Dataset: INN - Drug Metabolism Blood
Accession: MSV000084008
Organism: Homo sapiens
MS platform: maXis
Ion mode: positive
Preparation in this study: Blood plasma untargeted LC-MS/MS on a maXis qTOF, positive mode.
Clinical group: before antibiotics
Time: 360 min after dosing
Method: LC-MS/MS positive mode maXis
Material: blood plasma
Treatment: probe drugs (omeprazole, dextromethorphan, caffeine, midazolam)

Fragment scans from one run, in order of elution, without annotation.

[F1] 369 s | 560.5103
560.515 <100%>
365.809 <13%>
558.405 <12%>
359.199 <12%>
532.820 <11%>
358.821 <10%>
344.768 <10%>
107.965 <10%>
256.821 <9%>
522.337 <9%>
364.776 <9%>
439.037 <9%>
493.977 <9%>
392.981 <9%>
348.844 <8%>
140.960 <8%>
284.813 <8%>
306.850 <8%>

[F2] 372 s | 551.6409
551.637 <100%>
172.899 <30%>
284.816 <30%>
190.899 <28%>
419.777 <28%>
315.296 <26%>
490.703 <26%>
549.644 <26%>
296.253 <24%>
161.136 <23%>
181.874 <22%>
362.965 <21%>
191.901 <20%>
314.284 <20%>
295.270 <19%>
158.961 <18%>
290.795 <17%>
296.301 <16%>

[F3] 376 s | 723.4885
685.435 <100%>
686.440 <34%>
663.450 <16%>
551.334 <5%>
495.267 <5%>
664.461 <4%>
687.450 <4%>
608.406 <4%>
607.397 <3%>
721.613 <3%>
493.841 <3%>
439.206 <3%>
361.879 <2%>
665.460 <2%>
581.579 <2%>
400.799 <2%>
655.077 <2%>
686.118 <2%>

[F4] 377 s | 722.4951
685.437 <100%>
686.442 <29%>
663.453 <19%>
551.328 <12%>
607.395 <10%>
664.467 <9%>
495.268 <3%>
552.344 <3%>
665.463 <3%>
248.266 <3%>
685.225 <3%>
440.210 <2%>
83.060 <2%>
197.111 <2%>
437.197 <2%>
317.024 <2%>
284.824 <2%>
608.384 <2%>

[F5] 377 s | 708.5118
663.462 <100%>
708.510 <71%>
664.456 <57%>
608.396 <38%>
607.388 <36%>
439.211 <23%>
551.356 <18%>
198.866 <13%>
190.901 <13%>
552.343 <13%>
369.822 <12%>
360.996 <12%>
337.184 <11%>
256.819 <10%>
400.872 <10%>
510.357 <10%>
705.452 <10%>
343.775 <10%>

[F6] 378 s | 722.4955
685.438 <100%>
686.439 <20%>
663.456 <13%>
607.388 <7%>
495.266 <5%>
664.464 <5%>
551.328 <5%>
284.820 <4%>
190.905 <3%>
687.441 <3%>
608.391 <3%>
664.380 <3%>
609.396 <3%>
342.763 <3%>
162.908 <2%>
316.188 <2%>
342.790 <2%>
552.321 <2%>

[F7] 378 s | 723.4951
685.436 <100%>
686.439 <33%>
663.449 <15%>
664.452 <6%>
551.330 <5%>
608.395 <4%>
607.388 <3%>
439.203 <3%>
495.265 <3%>
687.452 <2%>
552.331 <2%>
496.275 <2%>
685.511 <1%>
685.295 <1%>
665.446 <1%>
190.901 <1%>
663.018 <1%>
184.075 <1%>

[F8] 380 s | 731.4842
687.438 <100%>
686.434 <93%>
282.821 <24%>
688.445 <21%>
163.153 <17%>
688.794 <17%>
689.464 <16%>
420.160 <15%>
398.035 <13%>
254.982 <12%>
451.095 <12%>
532.588 <11%>
399.294 <11%>
175.050 <10%>
319.188 <10%>
363.902 <10%>
686.327 <10%>
729.381 <10%>

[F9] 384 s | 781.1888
781.188 <100%>
223.063 <16%>
190.902 <12%>
445.122 <11%>
342.783 <9%>
355.070 <9%>
371.094 <9%>
299.094 <8%>
360.034 <8%>
373.098 <8%>
236.269 <8%>
184.075 <7%>
380.749 <7%>
551.332 <7%>
342.018 <7%>
355.138 <7%>
356.072 <7%>
444.917 <7%>

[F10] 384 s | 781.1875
781.188 <100%>
356.074 <10%>
372.104 <10%>
357.069 <6%>
446.124 <5%>
282.057 <5%>
448.119 <5%>
371.114 <4%>
430.088 <4%>
299.063 <4%>
184.893 <4%>
355.068 <4%>
300.065 <4%>
447.102 <4%>
118.084 <3%>
615.583 <3%>
285.814 <3%>
387.268 <3%>

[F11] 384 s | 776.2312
371.096 <100%>
356.081 <69%>
355.068 <65%>
299.057 <48%>
429.091 <48%>
281.052 <47%>
285.013 <37%>
446.126 <34%>
360.021 <34%>
372.102 <33%>
430.084 <32%>
445.122 <28%>
373.106 <27%>
342.018 <24%>
295.103 <22%>
91.064 <22%>
161.138 <21%>
337.938 <21%>

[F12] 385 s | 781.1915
781.190 <100%>
373.102 <10%>
446.132 <10%>
356.068 <8%>
429.087 <8%>
371.099 <7%>
447.117 <6%>
355.065 <6%>
341.021 <5%>
619.489 <5%>
276.870 <4%>
342.997 <4%>
357.068 <4%>
617.271 <4%>
316.777 <4%>
364.780 <4%>
616.554 <4%>
283.058 <4%>

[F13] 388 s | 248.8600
124.088 <100%>
80.948 <20%>
219.878 <13%>
125.090 <10%>
165.963 <9%>
189.118 <9%>
237.891 <9%>
206.137 <8%>
107.968 <7%>
82.944 <7%>
126.095 <5%>
190.119 <5%>

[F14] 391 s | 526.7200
190.903 <100%>
208.917 <35%>
184.890 <27%>
284.816 <21%>
132.993 <18%>
187.991 <13%>
508.407 <12%>
109.066 <12%>
202.903 <12%>
331.838 <12%>
182.897 <11%>
435.241 <11%>
129.989 <10%>
188.906 <10%>
507.306 <9%>
285.818 <9%>
461.264 <9%>
351.741 <8%>

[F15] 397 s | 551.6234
551.627 <100%>
284.812 <39%>
433.779 <22%>
365.989 <20%>
386.772 <20%>
218.830 <18%>
489.168 <18%>
549.664 <18%>
210.892 <18%>
131.049 <17%>
353.045 <17%>
385.125 <15%>
364.216 <15%>
279.276 <13%>
368.797 <13%>
386.683 <13%>
546.605 <13%>
303.910 <13%>

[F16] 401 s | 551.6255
305.120 <100%>
213.984 <92%>
298.351 <92%>
352.187 <87%>
178.881 <75%>
382.945 <72%>
267.267 <70%>
485.859 <70%>
349.890 <67%>
356.847 <67%>
403.184 <65%>
438.863 <65%>
422.928 <62%>
549.285 <62%>
260.884 <60%>
514.999 <58%>
381.877 <53%>
482.120 <53%>

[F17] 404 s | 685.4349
685.438 <100%>
190.902 <11%>
342.771 <9%>
201.075 <7%>
266.847 <7%>
683.429 <7%>
682.591 <6%>
275.023 <6%>
148.985 <6%>
412.844 <6%>
169.125 <6%>
290.836 <6%>
410.758 <5%>
423.670 <5%>
447.487 <5%>
312.988 <5%>
352.804 <5%>
377.214 <5%>

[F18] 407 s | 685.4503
181.951 <100%>
498.746 <100%>
191.899 <95%>
213.019 <89%>
117.093 <86%>
342.741 <84%>
604.964 <82%>
80.950 <80%>
196.871 <80%>
399.262 <80%>
377.847 <77%>
342.769 <75%>
243.025 <73%>
254.826 <70%>
224.031 <68%>
643.514 <68%>
671.716 <68%>
412.796 <66%>

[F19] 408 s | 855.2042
855.204 <100%>
371.103 <30%>
357.071 <26%>
223.061 <23%>
356.074 <22%>
239.097 <20%>
372.105 <20%>
447.115 <18%>
373.100 <14%>
852.242 <13%>
446.128 <13%>
449.114 <11%>
360.026 <11%>
288.844 <9%>
518.902 <8%>
353.228 <8%>
355.069 <8%>
283.052 <7%>

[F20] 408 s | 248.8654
124.088 <100%>
247.170 <38%>
80.945 <26%>
165.115 <20%>
125.087 <20%>
247.248 <12%>
237.892 <10%>
116.972 <9%>
189.073 <9%>
207.134 <8%>
214.878 <7%>
189.877 <6%>
126.092 <5%>

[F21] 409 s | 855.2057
855.200 <100%>
371.099 <21%>
355.073 <18%>
356.074 <15%>
447.120 <15%>
372.097 <14%>
445.125 <14%>
373.091 <12%>
357.067 <9%>
376.094 <8%>
446.120 <8%>
430.092 <8%>
299.071 <7%>
190.024 <6%>
581.117 <6%>
226.062 <6%>
429.094 <6%>
684.732 <5%>

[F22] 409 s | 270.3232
190.013 <100%>
231.927 <62%>
132.988 <58%>
200.147 <58%>
254.261 <54%>
186.225 <46%>

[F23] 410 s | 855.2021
855.202 <100%>
371.104 <19%>
372.107 <17%>
373.101 <16%>
286.012 <12%>
447.121 <12%>
285.042 <12%>
342.778 <12%>
356.074 <10%>
445.116 <10%>
429.057 <9%>
552.272 <9%>
300.071 <9%>
362.023 <8%>
581.647 <8%>
268.881 <8%>
283.038 <8%>
305.063 <8%>

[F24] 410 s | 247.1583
124.087 <100%>
80.949 <19%>
125.090 <16%>
165.110 <10%>
206.135 <9%>
82.952 <9%>
207.144 <7%>
124.064 <7%>
183.977 <7%>
95.047 <6%>
107.963 <5%>
240.879 <5%>
148.088 <4%>
162.904 <4%>
125.939 <4%>

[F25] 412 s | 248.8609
124.087 <100%>
80.948 <42%>
247.167 <25%>
125.090 <16%>
230.138 <7%>
107.966 <6%>
127.091 <4%>

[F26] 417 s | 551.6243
551.630 <100%>
296.330 <18%>
298.344 <12%>
549.600 <12%>
447.369 <11%>
376.977 <10%>
154.883 <9%>
340.758 <9%>
167.072 <7%>
181.949 <7%>
326.874 <7%>
281.692 <7%>
342.765 <7%>
90.977 <7%>
217.047 <6%>
371.169 <6%>
508.950 <6%>
548.624 <5%>

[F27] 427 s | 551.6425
190.904 <100%>
266.847 <82%>
494.168 <69%>
180.992 <67%>
221.116 <65%>
239.067 <65%>
246.987 <65%>
80.948 <61%>
218.921 <57%>
156.015 <55%>
231.976 <51%>
480.939 <51%>
342.785 <49%>
549.416 <49%>
184.888 <47%>
268.817 <47%>
299.357 <47%>
387.978 <47%>

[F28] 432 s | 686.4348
686.439 <100%>
325.804 <37%>
212.909 <36%>
216.926 <33%>
341.149 <33%>
257.114 <28%>
544.931 <28%>
485.227 <25%>
304.931 <25%>
352.889 <25%>
255.905 <24%>
184.889 <23%>
248.849 <23%>
684.428 <23%>
138.903 <22%>
602.956 <22%>
123.054 <21%>
138.979 <21%>

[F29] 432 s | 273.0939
271.321 <100%>
254.247 <53%>
256.261 <44%>
107.967 <26%>
226.998 <26%>
217.014 <22%>
150.102 <21%>
125.071 <19%>
213.005 <13%>
133.928 <12%>

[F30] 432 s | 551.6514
298.346 <100%>
158.964 <61%>
216.917 <60%>
342.839 <44%>
309.327 <34%>
450.483 <34%>
175.965 <32%>
210.888 <32%>
548.466 <31%>
208.894 <30%>
299.862 <29%>
417.180 <28%>
322.970 <28%>
358.926 <26%>
215.025 <24%>
435.992 <23%>
373.443 <22%>
423.787 <22%>

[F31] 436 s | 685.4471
685.439 <100%>
478.043 <11%>
158.966 <10%>
530.859 <9%>
107.969 <9%>
243.954 <9%>
253.101 <8%>
311.288 <8%>
514.970 <8%>
190.901 <8%>
284.913 <8%>
317.101 <8%>
619.730 <8%>
456.967 <7%>
342.779 <7%>
198.864 <7%>
318.103 <7%>
515.907 <6%>

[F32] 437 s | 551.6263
551.631 <100%>
190.903 <15%>
537.020 <12%>
225.047 <11%>
123.058 <9%>
90.976 <9%>
191.066 <9%>
216.925 <8%>
246.846 <8%>
269.958 <8%>
324.910 <8%>
259.901 <7%>
326.777 <7%>
280.848 <7%>
419.214 <7%>
243.124 <6%>
382.775 <6%>
80.950 <6%>

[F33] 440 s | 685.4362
685.437 <100%>
511.405 <14%>
290.963 <13%>
342.781 <12%>
513.342 <12%>
402.718 <11%>
519.244 <11%>
345.052 <11%>
597.315 <11%>
286.097 <11%>
358.808 <10%>
515.817 <10%>
479.003 <9%>
347.110 <9%>
350.114 <9%>
352.799 <9%>
282.981 <9%>
162.060 <9%>

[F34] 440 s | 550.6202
550.626 <100%>
298.351 <22%>
216.923 <8%>
364.798 <7%>
158.957 <6%>
195.973 <6%>
206.897 <6%>
216.954 <5%>
115.964 <4%>
388.882 <4%>
90.971 <4%>
80.948 <4%>
244.847 <4%>
296.276 <4%>
196.863 <4%>
178.075 <4%>
215.176 <4%>
258.821 <3%>

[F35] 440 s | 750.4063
709.379 <100%>
710.382 <68%>
711.380 <63%>
712.387 <29%>
710.323 <16%>
448.752 <15%>
713.607 <15%>
208.896 <15%>
693.352 <15%>
80.949 <13%>
695.355 <13%>
234.990 <12%>
489.176 <11%>
495.031 <11%>
202.880 <11%>
227.965 <10%>
369.891 <10%>
300.939 <10%>

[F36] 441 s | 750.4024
709.379 <100%>
710.384 <44%>
712.381 <34%>
711.387 <30%>
693.338 <17%>
334.831 <10%>
123.053 <10%>
218.927 <9%>
556.982 <9%>
695.359 <9%>
747.512 <9%>
306.820 <9%>
389.210 <8%>
711.342 <8%>
118.970 <8%>
161.021 <8%>
358.789 <8%>
191.905 <8%>

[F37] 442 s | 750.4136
709.381 <100%>
711.382 <71%>
710.379 <43%>
712.387 <21%>
693.338 <10%>
238.104 <10%>
331.145 <9%>
710.307 <8%>
218.922 <7%>
342.877 <7%>
148.984 <7%>
653.331 <7%>
416.774 <7%>
709.292 <7%>
591.695 <7%>
583.863 <6%>
107.967 <6%>
330.849 <6%>

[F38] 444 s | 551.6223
551.628 <100%>
298.351 <22%>
517.341 <11%>
158.962 <10%>
342.791 <10%>
80.948 <9%>
437.334 <9%>
228.882 <8%>
184.894 <8%>
217.921 <8%>
332.982 <8%>
284.813 <7%>
216.921 <6%>
296.338 <6%>
549.025 <6%>
384.767 <6%>
365.161 <5%>
250.875 <5%>

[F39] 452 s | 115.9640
115.965 <100%>
104.952 <14%>
92.946 <9%>
93.935 <9%>
